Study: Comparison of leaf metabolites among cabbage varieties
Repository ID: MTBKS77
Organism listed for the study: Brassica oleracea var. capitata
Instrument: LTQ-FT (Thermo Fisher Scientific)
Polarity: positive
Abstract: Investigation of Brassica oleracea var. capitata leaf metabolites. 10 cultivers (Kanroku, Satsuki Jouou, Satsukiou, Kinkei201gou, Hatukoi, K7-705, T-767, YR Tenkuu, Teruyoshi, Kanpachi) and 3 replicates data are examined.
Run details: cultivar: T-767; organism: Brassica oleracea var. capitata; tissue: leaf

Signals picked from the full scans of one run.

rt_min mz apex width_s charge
53.08 1220.347 8.4e3 13 -
53.11 376.021 1.7e4 27 -
53.11 667.607 1.1e4 31 -
53.11 526.432 5.9e3 11 -
53.16 609.269 2.4e4 21 -
53.16 607.281 2.1e4 15 -
53.16 1127.691 2.0e4 142 -
53.16 1139.575 1.6e4 55 -
53.16 1296.365 1.6e4 51 -
53.16 556.173 1.4e4 29 -
53.16 1061.686 1.3e4 76 -
53.16 1101.608 6.6e3 11 -
53.19 851.253 1.5e4 21 -
53.19 1107.675 1.5e4 38 -
53.19 1200.762 8.9e3 8 -
53.21 381.035 3.8e4 8 1
53.21 1232.251 1.4e4 21 -
53.21 716.230 1.1e4 29 -
53.24 308.000 3.8e4 8 -
53.24 703.213 2.3e4 29 -
53.24 1036.430 1.5e4 34 -
53.24 235.185 1.1e4 21 -
53.27 727.395 1.7e4 120 -
53.27 817.643 1.1e4 24 -
53.27 842.714 1.0e4 46 -
53.27 1148.323 1.0e4 18 -
53.27 1121.737 9.4e3 11 -
53.27 810.453 7.1e3 13 -
53.27 653.573 7.1e3 10 -
53.29 430.371 3.4e4 52 -
53.29 309.997 3.0e4 23 -
53.29 1220.345 1.3e4 10 -
53.29 379.044 1.2e4 16 -
53.29 777.232 1.1e4 18 -
53.29 612.290 7.3e3 10 -
53.32 852.249 1.3e4 15 -
53.35 726.391 3.5e4 158 -
53.35 628.499 1.3e4 21 -
53.35 236.168 8.9e3 46 -
53.38 493.117 4.0e4 110 -
